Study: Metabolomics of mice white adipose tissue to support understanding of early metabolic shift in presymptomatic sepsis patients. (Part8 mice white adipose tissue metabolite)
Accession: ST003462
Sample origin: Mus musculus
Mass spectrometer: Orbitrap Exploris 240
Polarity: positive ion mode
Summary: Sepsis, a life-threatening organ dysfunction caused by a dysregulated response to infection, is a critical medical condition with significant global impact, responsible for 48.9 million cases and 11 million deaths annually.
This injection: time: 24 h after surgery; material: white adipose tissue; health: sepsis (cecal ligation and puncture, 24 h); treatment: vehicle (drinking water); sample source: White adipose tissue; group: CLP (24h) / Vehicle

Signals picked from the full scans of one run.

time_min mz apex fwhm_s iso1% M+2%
13.70 672.526 1.3e5 7 - -
13.70 270.279 7.8e4 26 - -
13.70 480.390 7.8e4 7 - -
13.70 337.272 6.6e4 34 - -
13.71 331.889 7.9e4 20 - -
13.71 579.361 7.9e4 33 - -
13.71 125.107 7.9e4 9 - -
13.72 524.372 1.3e5 5 - -
13.72 551.345 8.0e4 41 - -
13.72 467.301 7.5e4 10 - -
13.72 131.070 7.2e4 48 - -
13.72 154.123 6.6e4 23 - -
13.73 587.868 7.9e4 37 - -
13.73 394.352 7.4e4 45 - -
13.73 532.710 7.0e4 34 - -
13.74 73.969 7.4e4 9 - -
13.76 127.112 8.1e4 22 - -
13.76 320.920 6.6e4 5 - -
13.77 366.373 2.6e5 30 29 -
13.77 379.282 1.6e5 9 - -
13.77 521.828 9.7e4 7 - -
13.77 565.855 7.9e4 12 - -
13.77 279.232 7.2e4 22 - -
13.78 628.499 1.8e5 6 - -
13.78 471.796 6.9e4 17 - -
13.79 357.300 1.2e5 10 - -
13.80 804.488 1.1e5 9 - -
13.81 340.394 1.0e5 28 - -
13.81 528.768 7.3e4 24 - -
13.82 281.246 1.1e5 14 - -
13.82 267.195 8.9e4 64 - -
13.82 127.075 8.4e4 77 - -
13.82 579.361 8.2e4 11 - -
13.82 199.126 7.9e4 48 - -
13.82 477.802 7.0e4 10 - -
13.83 350.326 6.6e4 12 - -
13.83 300.290 6.6e4 7 - -
13.84 464.431 7.1e4 13 - -
13.85 584.473 2.5e5 7 33 -
13.85 172.170 7.4e4 12 - -
